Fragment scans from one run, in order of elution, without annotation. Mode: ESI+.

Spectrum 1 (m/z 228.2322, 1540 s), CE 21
54.0644 55
61.9821 57
64.0028 51
88.9424 54
106.0704 57
197.1128 66
203.0850 374
228.2324 999

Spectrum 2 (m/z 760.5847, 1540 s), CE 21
281.0512 425
282.0517 282
299.0617 999
300.0624 310
301.0595 359
341.0185 301
343.0179 230
355.0687 496
356.0713 500
359.0276 304
361.0256 304
416.0375 235
430.0904 231
431.0877 334

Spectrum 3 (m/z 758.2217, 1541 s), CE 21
149.0450 86
167.0553 61
203.0858 153
221.0845 80
239.0951 59
281.0515 82
299.0617 345
341.0179 55
355.0687 124
359.0285 211
415.0371 112
429.0888 122
503.1086 103
758.2212 999

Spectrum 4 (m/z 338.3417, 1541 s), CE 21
56.0269 107
75.9618 114
215.2011 125
338.3422 999

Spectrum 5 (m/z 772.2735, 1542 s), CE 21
86.8852 763
339.6955 741
360.2418 864
414.2369 728
772.2697 999

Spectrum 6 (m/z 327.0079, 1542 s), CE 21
60.6317 181
79.4755 160
203.0849 999
241.3154 163
266.0426 151

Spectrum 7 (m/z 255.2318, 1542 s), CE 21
54.9853 160
87.0029 158
94.9563 147
103.9157 145
118.0440 159
194.0094 580
203.0858 999
255.2323 306

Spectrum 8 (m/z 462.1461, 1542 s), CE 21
59.9867 816
77.9636 792
119.0858 917
325.9211 857
345.0704 910
375.9152 894
454.9757 999

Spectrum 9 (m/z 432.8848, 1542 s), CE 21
55.9979 442
94.0288 444
98.9843 999
192.1473 383
315.0598 398
319.1104 412

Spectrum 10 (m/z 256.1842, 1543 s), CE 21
145.1912 15
164.0282 15
194.0093 109
256.1842 999

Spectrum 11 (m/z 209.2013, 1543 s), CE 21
65.0496 20
130.0629 18
135.1173 20
149.0232 28
203.0857 128
209.2011 999

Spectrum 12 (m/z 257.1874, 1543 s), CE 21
58.0717 78
79.0206 93
89.8782 89
257.1877 999

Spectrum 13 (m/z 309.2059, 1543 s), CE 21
94.0932 170
124.1120 165
139.0285 176
203.0853 999
295.1423 167
309.2053 393

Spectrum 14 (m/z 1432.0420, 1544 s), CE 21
173.0631 166
203.0853 999
236.2435 144
665.5276 166

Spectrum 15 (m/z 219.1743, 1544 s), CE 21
89.9901 49
157.8383 52
163.0238 50
202.0778 301
203.0854 58
219.1740 999

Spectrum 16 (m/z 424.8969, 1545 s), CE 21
100.0809 215
120.0182 186
158.9641 873
202.0775 999
203.0847 312
386.0795 216

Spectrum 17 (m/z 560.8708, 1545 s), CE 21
65.5806 179
73.2177 192
73.8693 182
78.7029 186
87.5882 169
110.6537 193
135.9548 168
141.4057 219
184.1709 176
202.0780 999
206.6702 184
307.4478 202

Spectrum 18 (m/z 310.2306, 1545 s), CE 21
104.8773 169
125.1071 155
145.0022 170
145.9660 160
202.0782 731
207.1860 414
310.2308 999

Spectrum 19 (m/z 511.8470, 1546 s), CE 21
191.1041 202
202.0775 999
220.0766 203
477.5128 231

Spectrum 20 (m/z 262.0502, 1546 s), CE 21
50.0771 155
65.9380 148
82.0764 152
83.9774 155
128.0743 163
202.0778 999

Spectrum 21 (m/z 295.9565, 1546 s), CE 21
85.8716 122
90.9768 295
115.0522 105
125.1074 408
202.0777 590
203.0829 133
207.1856 999
221.1181 151
295.9566 155

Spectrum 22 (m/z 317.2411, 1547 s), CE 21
57.8913 145
102.1278 374
141.0846 138
144.0318 137
148.9954 145
149.0363 132
158.9301 154
203.0853 999
246.0497 134
252.1745 134

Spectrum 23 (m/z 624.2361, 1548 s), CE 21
119.9703 150
134.1515 152
203.0860 999
221.0848 364
225.0428 378
239.0939 331
295.1029 348
418.6612 159
427.3799 158
624.2371 411

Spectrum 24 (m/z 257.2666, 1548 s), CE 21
54.0403 69
59.0703 79
83.0716 71
106.9160 73
257.2670 999

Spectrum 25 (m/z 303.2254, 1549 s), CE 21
74.9982 122
81.9675 133
91.0595 128
102.1278 419
203.0858 999

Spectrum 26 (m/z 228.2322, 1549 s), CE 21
112.0843 61
171.8833 59
228.2320 999

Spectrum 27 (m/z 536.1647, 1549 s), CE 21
64.8977 145
89.0194 186
203.0851 999
281.0498 241
299.0618 230
302.8460 143
382.9419 153
415.0359 171
416.0378 163
536.1616 423

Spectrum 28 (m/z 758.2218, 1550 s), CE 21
91.0574 46
149.0449 89
167.0554 41
221.0844 48
239.0951 80
281.0510 144
299.0616 356
341.0188 66
355.0691 116
359.0285 197
415.0373 162
429.0884 112
503.1079 98
758.2216 999

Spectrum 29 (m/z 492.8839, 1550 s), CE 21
102.1277 999
142.8710 139
158.9640 613
283.2965 148
345.8972 154
397.2903 164
412.0504 144

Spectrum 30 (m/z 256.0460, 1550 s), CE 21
58.0732 86
194.0092 732
207.2380 80
231.7592 69
256.0459 999

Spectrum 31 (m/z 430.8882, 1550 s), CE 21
98.9843 298
158.9644 407
203.0849 999
208.9538 176
247.8814 182
302.9847 175
305.0153 158
369.2959 178
413.0432 204

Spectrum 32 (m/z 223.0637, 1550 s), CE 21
84.9720 116
162.9537 116
223.0636 999

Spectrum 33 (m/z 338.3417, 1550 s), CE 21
63.9047 175
69.9143 158
87.9791 164
129.9707 153
140.1601 167
219.2786 158
284.0620 140
338.3419 999

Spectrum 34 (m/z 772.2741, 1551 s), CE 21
203.0850 999
221.0836 190
640.7341 190
772.2763 367

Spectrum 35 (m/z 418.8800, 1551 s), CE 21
59.2991 185
72.5067 177
80.2718 161
81.1869 197
125.3893 154
154.6759 167
169.7416 153
171.9645 156
203.0849 999
205.4708 171
387.2259 170

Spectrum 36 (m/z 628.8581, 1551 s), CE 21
93.0489 135
174.9246 185
203.0851 999
422.6782 168
613.0444 158

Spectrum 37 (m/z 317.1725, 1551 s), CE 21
102.1278 554
203.0850 999
264.8669 132
299.1619 137
317.1722 204

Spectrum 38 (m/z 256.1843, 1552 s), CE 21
51.0039 22
51.0729 18
94.8940 16
134.9082 18
194.0092 142
256.1842 999

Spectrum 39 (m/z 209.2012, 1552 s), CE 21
111.9597 19
123.0006 20
135.9794 22
141.9943 16
158.1915 17
203.0854 122
209.2010 999

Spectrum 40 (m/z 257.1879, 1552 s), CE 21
81.9434 112
83.0106 125
103.9570 118
140.0730 122
203.0849 839
248.3112 140
257.1873 999

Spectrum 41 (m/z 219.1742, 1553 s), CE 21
100.0409 63
203.0851 354
219.1742 999

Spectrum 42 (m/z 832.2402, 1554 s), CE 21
98.9895 52
149.0453 71
239.0957 95
281.0528 70
285.0104 78
299.0623 163
355.0705 517
359.0285 91
385.7015 52
415.0367 123
429.0895 94
686.7322 48
694.6385 60
832.2413 999

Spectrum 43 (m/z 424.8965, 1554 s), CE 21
64.9775 174
88.0908 183
158.9640 873
193.1438 168
203.0858 999
288.9213 286
424.8967 420

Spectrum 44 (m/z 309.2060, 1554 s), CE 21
53.9969 527
124.0317 750
134.1523 491
227.0056 545
236.8777 686
309.2056 999

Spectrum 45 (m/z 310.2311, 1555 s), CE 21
53.0430 149
62.0177 160
64.9608 143
75.8836 159
96.0833 162
103.9833 196
125.1072 303
202.8907 185
203.0856 999
207.1856 336
310.2304 769

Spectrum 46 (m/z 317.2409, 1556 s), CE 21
60.8912 156
102.1278 678
127.0321 158
172.2188 190
203.0857 999
299.1611 219
305.0605 160

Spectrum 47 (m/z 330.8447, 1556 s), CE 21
74.0363 156
92.0988 148
163.0140 151
203.0857 999
216.9528 141
220.1329 165
290.2047 140
330.8460 163

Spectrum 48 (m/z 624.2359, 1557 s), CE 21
66.9781 173
67.9407 187
203.0851 999
219.1679 180
221.0842 269
225.0423 218
239.0950 235
271.9567 179
295.1037 372
343.2526 171
369.1202 300
396.3736 173
624.2371 612

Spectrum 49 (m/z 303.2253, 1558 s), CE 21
84.9569 160
102.0597 150
102.1275 701
196.9539 174
202.0775 999
203.0833 191
219.9406 177
243.9083 149

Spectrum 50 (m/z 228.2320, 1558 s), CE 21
64.0940 57
170.8056 56
187.7900 62
187.9834 63
202.0771 402
228.2316 999

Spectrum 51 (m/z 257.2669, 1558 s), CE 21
64.0452 65
195.0115 81
202.0771 312
257.2664 999

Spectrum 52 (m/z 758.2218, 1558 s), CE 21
149.0451 60
167.0554 45
202.0774 145
221.0843 46
239.0950 69
281.0520 124
299.0620 315
341.0172 38
355.0694 121
359.0289 214
415.0366 140
429.0872 124
503.1070 99
758.2213 999

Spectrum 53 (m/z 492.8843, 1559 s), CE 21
55.8901 139
61.0550 146
102.1277 859
158.9642 506
202.0774 999
278.9191 155
304.0435 208

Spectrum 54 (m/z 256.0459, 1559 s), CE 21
83.8816 69
181.9727 69
194.0096 634
202.0778 399
231.2178 64
256.0459 999

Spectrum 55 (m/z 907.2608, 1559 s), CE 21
100.0678 151
100.0782 162
136.0147 157
202.0773 999
266.2222 166
621.6282 157
690.0721 177
732.4176 161

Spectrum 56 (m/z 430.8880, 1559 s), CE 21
52.9039 119
74.9997 131
98.9843 272
158.9640 297
172.9451 156
202.0773 999
203.0827 165
274.8453 160
304.6861 113
430.8871 222

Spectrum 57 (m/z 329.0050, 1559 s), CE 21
118.1566 185
149.8974 154
156.0362 163
174.9927 157
198.9573 158
202.0777 999
206.1660 176

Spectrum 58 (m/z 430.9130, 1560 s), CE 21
71.0499 396
96.0556 341
98.9842 913
102.0909 377
116.9751 350
132.1279 377
158.9644 999
277.0078 375
355.4411 429

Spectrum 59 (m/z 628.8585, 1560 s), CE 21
69.8900 806
138.1197 857
279.8234 906
314.1765 953
492.8851 999
532.6396 999
579.2270 903

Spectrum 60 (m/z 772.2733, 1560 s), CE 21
87.5829 990
90.7926 949
108.0952 826
120.5438 945
298.6685 999
471.2007 912
540.6304 961

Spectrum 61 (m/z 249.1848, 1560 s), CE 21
87.9856 152
249.1839 999

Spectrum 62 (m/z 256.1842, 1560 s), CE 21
72.1019 17
138.0752 16
194.0093 143
256.1842 999

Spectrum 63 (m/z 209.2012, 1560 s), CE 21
149.0237 32
203.0852 93
209.2012 999

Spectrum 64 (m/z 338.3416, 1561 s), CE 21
64.0272 140
70.8986 133
106.1194 122
107.9231 152
152.9593 139
187.0894 133
293.2320 134
317.7084 141
338.3421 999

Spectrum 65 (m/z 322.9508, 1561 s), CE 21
124.1655 167
174.0406 161
187.8575 174
203.0853 999
263.9013 160
275.0607 149
281.9112 199
291.7904 186

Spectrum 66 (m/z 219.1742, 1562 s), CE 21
49.9576 65
103.0062 52
128.1306 54
219.1743 999

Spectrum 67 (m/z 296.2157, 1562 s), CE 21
73.8815 65
90.9767 168
120.8693 72
125.1074 241
207.1853 405
232.7916 63
237.1774 65
241.9802 71
281.9151 67
296.2150 999

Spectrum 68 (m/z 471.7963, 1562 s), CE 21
77.0070 920
81.9146 929
128.8923 999
129.1336 851
146.1772 900
356.9835 984

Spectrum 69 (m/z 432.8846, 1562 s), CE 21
58.2466 555
58.7309 483
65.5259 512
87.7358 568
98.9842 679
116.0020 527
175.6383 482
211.3932 605
432.8862 999

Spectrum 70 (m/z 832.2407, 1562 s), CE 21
149.0450 83
210.9456 43
221.0845 102
239.0949 103
253.2646 43
281.0508 54
299.0617 168
355.0699 504
359.0282 71
413.7714 46
415.0367 65
429.0883 88
648.2461 43
832.2397 999

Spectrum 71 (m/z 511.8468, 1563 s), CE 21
82.8759 208
109.0230 191
203.0862 999
311.1937 185
343.7690 188
442.2300 197

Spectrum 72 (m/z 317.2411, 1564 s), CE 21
59.9292 279
102.1279 999
294.8173 324

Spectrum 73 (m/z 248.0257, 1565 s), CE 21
52.9493 182
59.0368 191
74.0560 175
95.9061 183
104.0023 173
126.8397 162
146.8351 183
174.9731 240
201.0703 182
248.0255 999

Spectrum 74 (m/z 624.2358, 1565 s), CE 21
101.8719 346
148.0503 411
170.1776 367
221.0848 532
239.0951 604
243.8702 304
272.0840 397
295.1032 379
369.1228 590
436.3615 405
556.5397 394
607.2095 534
620.0890 391
624.2350 999

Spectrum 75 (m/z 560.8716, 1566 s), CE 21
80.9698 141
97.9258 177
158.9641 213
203.0855 999

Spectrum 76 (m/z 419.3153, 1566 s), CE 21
56.3725 148
72.8135 123
102.4831 131
142.6050 148
150.6843 114
151.6720 133
155.5054 129
158.4712 145
203.0852 999

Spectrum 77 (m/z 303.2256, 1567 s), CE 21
74.9215 120
102.1278 317
128.0209 127
161.0266 123
167.0179 123
203.0850 999

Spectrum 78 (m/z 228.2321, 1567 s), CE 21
52.9342 75
185.0425 56
203.0855 322
228.2323 999

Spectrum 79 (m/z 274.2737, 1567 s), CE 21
56.0299 139
61.9866 118
196.0037 110
200.0980 107
210.9816 115
274.2740 999

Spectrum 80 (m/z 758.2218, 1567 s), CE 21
149.0449 91
167.0553 46
221.0839 82
225.0425 55
239.0948 82
281.0515 108
299.0618 356
341.0161 52
355.0702 135
359.0279 161
415.0385 116
429.0906 142
503.1073 124
758.2214 999

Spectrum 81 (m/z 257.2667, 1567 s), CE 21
50.6102 65
57.4634 75
92.6634 77
112.5499 71
150.5354 67
159.6812 68
202.5143 71
242.5853 64
251.4931 69
257.2671 999

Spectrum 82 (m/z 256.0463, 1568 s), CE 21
78.8886 75
162.1401 75
176.7815 73
185.9405 77
194.0091 769
219.2130 77
256.0458 999

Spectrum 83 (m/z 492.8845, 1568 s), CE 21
75.9858 198
102.1278 999
119.9102 186
158.9641 583
327.0686 180
356.9077 230
368.0193 220
424.8083 192
432.3339 178

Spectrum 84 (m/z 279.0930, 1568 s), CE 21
57.0699 238
122.0357 110
135.8950 103
149.0233 996
167.0346 196
202.0601 124
203.0860 638
223.0758 137
251.0713 132
279.0931 999

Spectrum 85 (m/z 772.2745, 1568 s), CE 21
179.0554 270
221.0836 443
225.0429 307
318.7435 282
379.7009 281
429.0027 316
685.6293 271
731.7628 336
772.2736 999

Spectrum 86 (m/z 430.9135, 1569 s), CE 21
52.9664 274
60.0308 372
98.9841 662
115.8829 292
144.9574 310
158.9642 999
175.0514 268
202.0897 413
219.2712 262
303.9971 295

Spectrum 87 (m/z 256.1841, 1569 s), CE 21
116.1012 16
194.0091 149
202.0689 12
256.1843 999

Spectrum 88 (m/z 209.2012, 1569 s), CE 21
57.9876 21
88.1258 21
92.9138 18
209.2012 999

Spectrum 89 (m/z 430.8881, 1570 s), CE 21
52.9160 134
98.9840 314
158.9641 510
202.0779 999
203.0843 241
213.8602 160
338.0852 150
361.0263 196
379.0024 153
400.9132 158

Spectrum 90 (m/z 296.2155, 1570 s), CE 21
64.9772 47
73.9865 51
76.8857 50
90.9767 91
101.1365 57
125.1075 187
202.0774 257
203.0827 70
207.1854 375
212.1736 47
212.8914 49
296.2155 999

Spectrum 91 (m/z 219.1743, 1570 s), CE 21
76.0171 58
202.0777 242
219.1745 999

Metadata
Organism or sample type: Homo sapiens; human cytomegalovirus
Acquired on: Thermo Orbitrap Exploris 240
Material: cultured primary fibroblast cells
Treatment: HCMV infection with vehicle (water)
Strain: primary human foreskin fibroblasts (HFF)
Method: positive mode, reversed phase C18
Time: 72 hours post infection
Run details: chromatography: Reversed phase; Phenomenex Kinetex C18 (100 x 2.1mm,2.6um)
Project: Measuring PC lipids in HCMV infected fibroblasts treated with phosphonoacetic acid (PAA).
